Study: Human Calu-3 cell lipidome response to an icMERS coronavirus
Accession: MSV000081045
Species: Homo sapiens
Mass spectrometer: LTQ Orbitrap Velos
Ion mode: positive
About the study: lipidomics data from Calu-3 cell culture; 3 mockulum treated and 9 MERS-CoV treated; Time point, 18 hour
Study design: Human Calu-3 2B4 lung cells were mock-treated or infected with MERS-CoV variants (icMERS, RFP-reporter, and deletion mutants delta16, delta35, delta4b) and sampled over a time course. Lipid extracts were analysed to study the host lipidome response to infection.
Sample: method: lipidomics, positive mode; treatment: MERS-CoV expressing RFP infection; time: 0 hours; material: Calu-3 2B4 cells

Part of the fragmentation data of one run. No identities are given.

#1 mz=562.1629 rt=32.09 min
240.1611 72
253.2525 61
361.3647 379
363.2944 81
421.3766 84
432.4435 61
450.9386 96
457.4435 59
458.3984 58
466.3138 80
473.4756 76
477.3401 115
478.5251 55
487.4566 114
488.5097 73
494.3589 73
497.5376 66
499.4336 69
500.5782 139
501.5705 387
502.5255 573
503.4769 267
504.4181 156
505.6151 70
516.5222 189
517.5075 185
518.4937 179
519.4674 70
520.5472 60
525.5809 69
526.6370 173
527.4523 79
543.5621 874
544.5726 999
545.4773 354
553.7866 86

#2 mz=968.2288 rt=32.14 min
237.1609 19
340.0092 100
363.1009 19
566.2173 15
593.5325 59
594.1789 999
595.3104 23
612.2163 456
613.3211 10
661.4475 14
683.1756 13
684.4091 27
747.7159 12
848.6165 29
867.5203 12
870.6257 14
878.6411 10
881.7237 14
883.5456 11
909.7621 34
910.7764 20
925.9474 11
931.9644 11
932.6858 20
949.7678 11
950.9489 107
959.8942 21

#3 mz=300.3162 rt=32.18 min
128.0810 46
136.0723 84
139.1399 56
155.1874 96
172.1277 64
174.1550 39
181.2257 54
183.1998 55
188.9490 44
199.1917 42
200.1188 72
203.1992 49
207.0374 51
208.0055 58
210.2396 48
212.1583 47
213.2009 30
226.1512 209
227.2506 65
238.1382 37
239.2404 58
240.1677 150
241.1597 59
242.2058 33
254.2638 128
258.2463 98
263.7859 50
265.2331 239
272.1988 51
280.1855 74
282.2882 999
283.2519 869
291.9500 75

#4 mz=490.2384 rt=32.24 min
97.1007 29
102.0823 18
120.8427 18
123.1160 23
137.9682 17
142.9396 67
164.9205 34
184.0730 24
184.8887 254
184.9757 33
184.9870 107
206.9767 124
207.9771 30
208.9838 55
222.9767 31
223.9781 163
224.9788 999
303.2513 17
329.2433 60
334.8589 19
375.3190 29
468.3333 21
486.4739 18
487.2096 101
488.2288 46
490.2363 61

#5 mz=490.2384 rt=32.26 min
184.9069 209
206.9391 303
220.1341 28
317.3460 31
323.3931 29
329.2458 91
333.2264 39
363.3122 46
365.2530 27
375.4062 57
379.3640 46
389.3513 39
391.3976 29
403.3158 120
405.3836 55
406.2094 51
417.3852 72
419.0252 42
427.3851 29
429.3900 51
431.2518 299
432.0715 43
433.3762 191
435.3417 33
441.6980 39
446.2469 40
447.4727 41
448.9980 36
450.0496 38
453.1335 36
455.3952 107
457.3750 40
461.4735 80
472.4644 99
473.4833 999
474.4703 144

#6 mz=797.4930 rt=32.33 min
184.0588 266
406.2695 178
411.2639 113
463.3806 130
491.1497 918
492.2567 198
512.5295 310
513.2077 669
513.9769 127
536.1558 204
595.3772 169
610.4894 154
635.6456 152
641.4598 109
657.5496 104
669.5126 126
695.6979 116
699.6792 167
700.4918 101
712.4993 598
713.4619 392
721.6358 192
724.3655 129
725.0394 112
736.6717 130
737.5754 583
738.6110 295
739.3729 713
751.7288 106
755.5334 178
761.7240 236
762.5803 174
767.5209 119
779.5493 999
780.6296 314
788.9973 103

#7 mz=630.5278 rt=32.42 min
363.3599 34
364.3505 33
389.2877 12
475.4346 91
476.4728 167
477.4858 39
490.4933 11
502.5267 19
503.4034 10
517.6614 38
518.4824 999
519.4929 347
543.4795 11
545.2881 12
558.5386 24
572.3442 16
574.6356 11
612.6079 30
613.5454 43
615.5913 23
616.5815 13

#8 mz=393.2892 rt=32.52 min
72.0734 85
109.1057 54
111.1491 17
113.0655 275
114.0635 215
115.1151 24
123.0626 29
148.9689 957
149.9668 842
150.9854 502
165.0954 33
167.0281 145
167.9832 176
168.9959 110
239.2256 17
251.3026 17
261.1464 61
262.1667 90
263.1428 101
267.2903 15
279.2935 227
280.1509 679
281.1619 999
305.3572 25
309.3030 41
311.2642 19
319.3857 30
333.3963 58
335.3450 179
347.2394 31
349.2440 23
351.4265 44
365.4041 20
375.3522 419
376.3839 150
384.6874 37

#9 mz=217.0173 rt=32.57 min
105.0375 24
109.1314 21
114.1277 18
115.0026 16
130.0422 32
133.0539 19
135.0621 40
143.0520 36
147.0207 41
149.1022 37
155.1427 386
157.0319 999
158.0032 28
159.0190 74
161.1889 48
161.9653 17
173.0391 515
173.7957 43
175.1667 213
175.9835 264
189.1387 79
194.1588 71
199.0676 655
200.1021 43

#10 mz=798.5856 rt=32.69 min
183.9188 206
393.2266 216
408.3568 172
409.2751 211
413.4031 457
494.3532 184
538.4025 557
592.9355 426
600.6960 442
614.5568 449
628.5874 299
637.4709 234
654.5389 258
658.9111 200
698.6239 195
700.3817 213
701.3680 212
702.2080 199
714.3617 302
715.2188 853
717.4724 215
723.1201 272
737.7169 290
738.8293 336
739.8477 523
740.6776 757
741.5843 299
742.4796 285
756.1193 211
757.6221 535
758.6903 268
763.7153 320
774.5011 231
778.2050 178
781.5730 999
782.5115 410

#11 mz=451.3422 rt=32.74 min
154.9678 64
165.0671 31
183.1266 68
223.1451 59
259.2302 31
273.2234 32
293.7317 28
303.1834 53
307.2036 38
311.1376 42
319.2329 30
320.1361 41
325.1915 28
329.2907 48
335.3503 25
339.3628 53
349.1120 38
359.3645 35
365.9209 39
367.2455 86
369.1919 56
377.3770 65
378.3734 62
391.3211 159
392.1517 110
393.1423 123
395.3346 33
404.4937 29
405.4892 46
407.2595 69
415.3102 136
419.3927 26
421.3118 37
433.3596 999
434.4724 168
435.2390 64

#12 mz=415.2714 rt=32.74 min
171.0053 90
172.0087 51
189.0157 174
190.0192 101
301.1409 475
302.1443 999
303.1465 151
415.2720 951

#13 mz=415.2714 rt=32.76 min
171.0338 49
301.2371 471
302.1736 999
303.2331 220
397.4591 84

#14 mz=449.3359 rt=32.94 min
123.0479 25
137.0504 43
149.0666 27
151.1109 40
165.0959 58
178.2293 23
255.1459 38
263.1987 64
269.1997 30
291.0281 42
319.3813 23
323.3134 38
354.1817 28
361.4314 49
364.0255 25
365.1442 56
370.3895 38
375.3674 102
379.2523 34
389.1298 216
390.1262 41
391.3262 176
393.3348 111
401.3232 42
403.4858 55
405.1219 51
413.3610 42
417.4363 49
421.3885 39
423.0938 32
430.7738 95
431.3917 999
432.2936 166
433.2594 38
438.2548 64
440.4572 63

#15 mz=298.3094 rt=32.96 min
70.9449 21
81.0676 15
85.1101 64
95.1108 12
98.0327 11
101.9553 13
125.9901 12
129.0174 13
142.1306 11
160.0967 11
170.1314 41
171.0865 19
172.1837 16
181.0361 17
185.2101 10
191.2094 29
196.0802 21
199.2169 15
211.0843 21
221.2211 12
228.1177 25
238.1957 77
239.2897 47
245.2722 32
247.1829 14
252.2592 36
256.1325 19
257.9851 12
262.2372 41
263.2242 101
265.2561 10
270.2379 11
280.2187 472
281.2500 285
289.2484 22
298.3054 999

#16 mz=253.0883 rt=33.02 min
85.0017 22
98.9867 13
115.0404 14
123.1217 95
125.1206 65
128.9068 61
133.0268 18
135.1267 42
137.0617 42
138.0563 97
150.9477 87
153.0636 36
163.8813 46
165.1567 48
167.1844 16
169.0383 171
171.0945 14
175.1414 88
177.0839 29
179.1289 92
183.1585 45
189.0939 37
190.0791 15
193.0178 504
194.9258 716
196.1468 204
197.0964 33
207.1720 97
209.0735 55
210.9675 872
217.2073 154
219.1762 27
225.0682 52
234.2774 25
235.1191 999
236.1581 110

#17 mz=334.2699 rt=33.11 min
109.0668 366
110.1237 128
113.0334 214
136.1739 98
139.1057 220
150.0356 83
159.1911 195
163.1711 127
176.1732 105
179.2208 62
180.1572 84
205.1985 107
207.1422 128
215.1638 291
218.1186 75
221.1856 203
222.2046 131
234.2375 164
236.2955 144
249.9116 55
257.2509 204
261.1389 87
274.1483 999
276.2592 500
288.2919 382
289.2655 113
291.1600 54
292.1565 176
298.1784 150
299.2120 284
305.3484 174
306.2852 215
307.3523 140
309.0893 71
316.3140 945
317.3273 845

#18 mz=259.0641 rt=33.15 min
71.0384 58
109.0678 132
114.0949 34
115.0272 32
125.1319 27
129.0973 135
135.1232 87
147.0112 35
151.1647 59
153.1645 74
156.8398 203
159.1939 326
163.1837 60
171.1354 170
177.1578 47
185.2060 637
189.1273 119
201.1991 370
203.2159 40
211.1054 44
213.1289 145
215.1799 489
217.1082 486
229.0350 63
232.0878 134
239.2264 96
241.2392 999
242.2105 661

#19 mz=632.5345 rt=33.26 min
363.3483 23
364.2859 48
365.2231 25
389.2747 11
390.3569 11
446.3340 14
475.4264 30
476.4176 172
477.4012 239
478.4149 70
502.4727 19
503.4342 19
504.5130 11
518.4274 224
519.4103 999
520.4073 627
521.3909 42
558.4296 14
559.5381 23
560.5834 17
614.5468 19
616.5673 29
617.5507 19

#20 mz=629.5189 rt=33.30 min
363.3203 54
364.3151 25
389.3086 15
431.3947 17
475.4776 138
476.4650 200
501.4665 26
517.5289 101
518.4509 999
543.5426 21
558.5314 30
615.5241 30

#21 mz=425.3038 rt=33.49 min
165.0731 16
167.0824 18
178.9107 16
199.2082 19
205.1285 30
219.0081 36
225.1374 35
231.2439 16
233.2280 20
245.2276 18
252.1973 17
267.1470 38
285.2195 49
295.1714 21
301.0427 60
313.2187 72
314.9432 16
323.3271 27
325.2125 37
327.3396 38
337.3198 36
339.3401 21
341.1658 219
365.1758 118
367.0511 52
368.2195 24
369.2271 999
370.2914 93
382.3637 20
383.4276 34
384.3234 16
389.3566 41
397.2817 42
406.7445 96
407.3714 368
408.3148 117

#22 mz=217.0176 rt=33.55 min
95.0644 33
113.9992 15
117.0385 10
123.0964 12
129.0468 45
130.9599 10
132.0063 12
133.0091 31
155.0822 603
155.8801 66
156.9947 999
157.9907 231
161.1185 83
171.0633 40
173.0017 671
175.0299 184
175.9865 204
180.0921 22
181.0757 12
189.0677 100
193.9855 19
198.1966 29
199.0278 895

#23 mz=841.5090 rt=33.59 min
184.2082 13
207.9822 22
315.3525 15
435.3109 13
455.2835 12
457.3187 11
465.0526 11
506.2881 15
527.5131 17
581.4789 999
623.5226 19
634.7028 56
642.6324 15
655.6367 36
656.6955 282
701.5839 16
705.5692 12
740.5443 22
743.5763 22
746.1564 10
754.6420 21
755.8454 32
756.6987 81
759.4827 14
770.3102 11
781.8912 41
782.9503 42
783.6489 41
784.3652 15
797.8192 19
798.5750 10
805.7527 24
819.7958 14
823.6540 59
824.5283 22
832.4630 17

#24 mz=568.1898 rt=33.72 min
162.9835 15
222.9180 10
280.9705 40
355.1604 11
371.0715 318
430.3017 11
435.7089 20
465.5394 16
478.0314 10
481.0107 23
483.3690 43
485.6952 14
492.4266 15
493.5549 13
503.1195 16
505.4395 18
507.4804 25
508.3170 36
509.3921 14
510.4987 25
511.3087 12
518.0168 41
519.1087 999
523.7120 13
525.0439 14
527.0421 13
533.8005 13
549.5971 51
550.4485 124
551.4672 98
559.6285 28

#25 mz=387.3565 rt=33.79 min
123.0568 29
125.1405 29
169.2044 26
185.9281 38
207.0961 23
230.1013 21
246.2125 140
247.2244 45
250.1794 36
256.1190 42
269.3028 20
290.2212 21
303.1020 78
304.0176 44
306.3558 27
306.9778 33
310.7717 31
316.2898 339
320.2973 23
328.2675 57
329.1417 32
330.3858 78
331.1999 30
332.3094 92
344.2082 78
345.0356 25
346.2758 53
347.2066 33
352.1044 62
353.2901 39
355.2667 23
356.1887 35
360.3909 40
370.2589 433
371.2398 999
374.3790 23

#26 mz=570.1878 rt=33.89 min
133.1085 25
251.1879 26
364.3153 25
371.2288 126
372.1978 58
373.2716 196
410.3515 32
442.5080 25
449.8549 34
451.2148 30
461.4605 32
474.3733 34
475.3981 33
485.5398 56
486.5193 28
493.5091 28
505.4078 25
509.4124 79
510.7883 83
511.8195 91
512.6597 110
513.5820 43
520.1818 73
521.1803 999
522.1687 28
527.6408 30
529.0419 24
531.0436 29
533.5277 49
535.2407 127
547.4913 26
551.5393 169
552.5172 315
553.5443 411
561.3700 35
562.0083 39

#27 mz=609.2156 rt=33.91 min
214.8687 84
265.1233 47
307.1587 56
337.2972 50
355.1142 238
365.3058 64
393.2771 50
431.1202 51
461.4129 71
463.7809 61
475.1717 63
483.1262 48
487.7399 49
499.4052 77
513.2333 65
518.9501 50
522.5983 97
524.1113 165
524.9875 107
533.8177 59
534.9183 51
535.7239 82
548.3527 80
549.3729 172
551.2997 357
552.5324 48
563.5218 77
564.5563 49
565.5476 89
566.6965 72
573.2563 47
577.0170 70
590.5177 385
591.4897 999
592.3607 617
600.1362 70

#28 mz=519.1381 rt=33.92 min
96.0376 637
106.8462 625
124.9398 678
128.9530 999
172.0986 601
186.9204 652
252.8382 628
269.1294 687
294.8310 701
363.2747 998
389.0821 724
440.8101 659
462.0049 667
480.6833 736
490.0733 724
490.8305 853

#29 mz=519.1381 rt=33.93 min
135.1064 29
209.1537 27
217.1745 53
281.0159 589
299.0800 163
347.2906 32
351.2351 33
362.3632 26
363.3423 190
364.3285 137
387.4496 29
389.3224 34
393.4267 32
399.2729 35
419.4348 29
431.4467 85
432.3971 80
433.9097 61
437.7095 31
445.3929 59
447.5427 63
457.2814 129
459.3358 194
461.2522 174
462.2684 47
463.4081 37
474.4032 28
475.2493 59
482.5818 33
492.9992 35
500.4716 144
501.4994 628
503.0209 999
507.7940 44
510.2135 63
510.8999 50

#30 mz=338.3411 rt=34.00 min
71.0356 12
156.1195 13
209.1471 13
225.2869 18
238.2918 22
240.1824 11
256.2066 999
257.1406 33
268.3164 19
278.3264 28
280.0452 10
296.3569 16
302.2901 26
303.3039 35
320.3320 136
321.2828 157

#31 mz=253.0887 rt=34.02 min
59.0721 273
66.9825 20
80.9885 20
95.1154 47
109.1214 51
111.0951 26
113.0402 19
122.9879 55
125.1596 24
128.8820 25
137.0815 46
139.0377 24
141.0440 31
151.1658 69
153.0833 41
165.0841 44
169.0221 78
175.1755 32
177.0764 70
178.1735 52
179.1855 31
181.1813 36
182.1404 28
189.1439 22
191.1660 21
192.9632 259
194.9618 401
196.1790 91
197.1623 56
207.1412 45
209.1162 23
210.9910 467
217.1488 83
225.2088 28
235.1321 999
236.1696 144

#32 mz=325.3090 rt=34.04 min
93.0695 32
95.0852 161
97.0645 41
97.1008 93
99.0798 16
101.0593 25
107.0853 37
109.1010 110
111.0802 28
111.1166 48
115.0760 12
121.1011 58
123.1167 63
125.0965 16
125.1318 13
128.9534 18
135.1167 104
137.1322 25
139.1116 13
149.1325 64
151.1478 14
163.1483 38
177.1639 16
184.1683 9
205.1981 10
207.2109 15
223.9791 12
233.2277 12
249.2596 10
264.9866 29
265.9883 36
282.3170 41
283.3187 27
289.2890 76
307.2996 438
325.3075 999

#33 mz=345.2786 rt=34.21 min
121.1251 85
135.1193 160
147.1503 93
149.0728 155
159.0277 96
160.9697 193
163.0699 152
173.1401 113
175.1353 109
177.1365 156
182.9974 78
189.1559 280
191.1014 104
201.1138 205
203.1366 487
209.1500 106
213.1766 92
215.1864 196
217.2675 278
221.1210 84
223.1530 105
229.1035 137
235.1396 180
237.2474 115
249.2177 156
261.2090 264
263.1117 365
271.2290 218
285.3360 312
289.1114 90
295.2862 225
303.2209 193
313.3106 999
314.3528 102
327.1937 349
345.2760 507

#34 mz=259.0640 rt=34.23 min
113.0218 20
123.9698 101
133.0443 68
137.1221 84
144.9853 28
145.9887 75
149.1422 219
150.9650 105
156.9490 75
159.0577 111
161.8955 53
172.1107 29
177.1034 19
197.1809 211
199.1736 458
199.9122 282
201.2331 61
203.2273 118
213.2113 260
215.1748 19
217.2141 634
218.1349 205
223.1663 117
235.0157 57
240.2155 72
241.1611 999
242.1971 400

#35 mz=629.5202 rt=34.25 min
363.2744 17
364.2817 7
388.2815 5
431.3369 172
444.3439 6
452.9763 8
461.3346 25
475.3990 72
487.3993 25
500.4068 7
517.3975 338
543.4619 70
556.4677 7
557.4778 9
614.4998 16
629.5222 999

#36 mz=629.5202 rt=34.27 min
364.3092 37
388.3908 11
431.3696 234
461.3805 54
475.4482 83
476.4322 25
487.4187 77
500.4565 15
517.4344 999
518.4286 53
543.4807 160
557.5757 18
573.5262 15
599.4955 19
611.3688 10
614.4548 11

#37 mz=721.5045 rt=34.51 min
92.0642 41
101.8585 44
128.9527 87
150.1504 45
184.0730 999
185.0765 128
294.2842 39
370.3895 40
378.4487 48
437.1756 57
498.5137 46
551.3378 44
577.3127 55
674.4384 42

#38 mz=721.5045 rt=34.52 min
184.0569 739
275.1559 97
421.3154 108
465.4499 119
482.4631 127
489.3077 99
516.1343 121
517.2198 104
523.3446 100
533.6485 166
535.3198 111
537.5247 161
567.7311 128
597.6277 356
606.7488 500
619.3717 358
623.5787 366
631.8647 180
635.9028 378
637.0363 216
639.3040 94
645.6991 188
647.3200 140
658.7881 195
659.6420 180
661.8585 364
662.8196 147
663.4797 413
678.0551 137
679.4571 109
686.5471 183
690.6891 107
703.6310 999
704.6244 370
705.6044 196
713.3138 154

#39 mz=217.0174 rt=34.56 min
111.0641 87
114.0774 25
115.0623 90
129.0842 32
130.0367 29
131.9543 18
133.0735 42
135.0962 39
139.0307 15
143.1088 82
147.1178 50
155.0561 340
157.0055 999
158.0193 113
159.0676 12
161.0168 35
171.0068 34
173.0282 483
174.1223 49
175.0614 155
176.0815 134
180.1248 25
183.1403 30
189.1545 188
192.9337 11
193.9515 33
199.0968 699
200.1127 40

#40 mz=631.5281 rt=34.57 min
431.3344 11
432.3393 28
433.3428 21
454.9739 20
475.3997 7
476.4027 23
477.4053 9
488.3970 6
517.3998 10
518.4000 81
519.4027 114
544.4647 12
544.8801 5
545.4675 26
631.5283 999
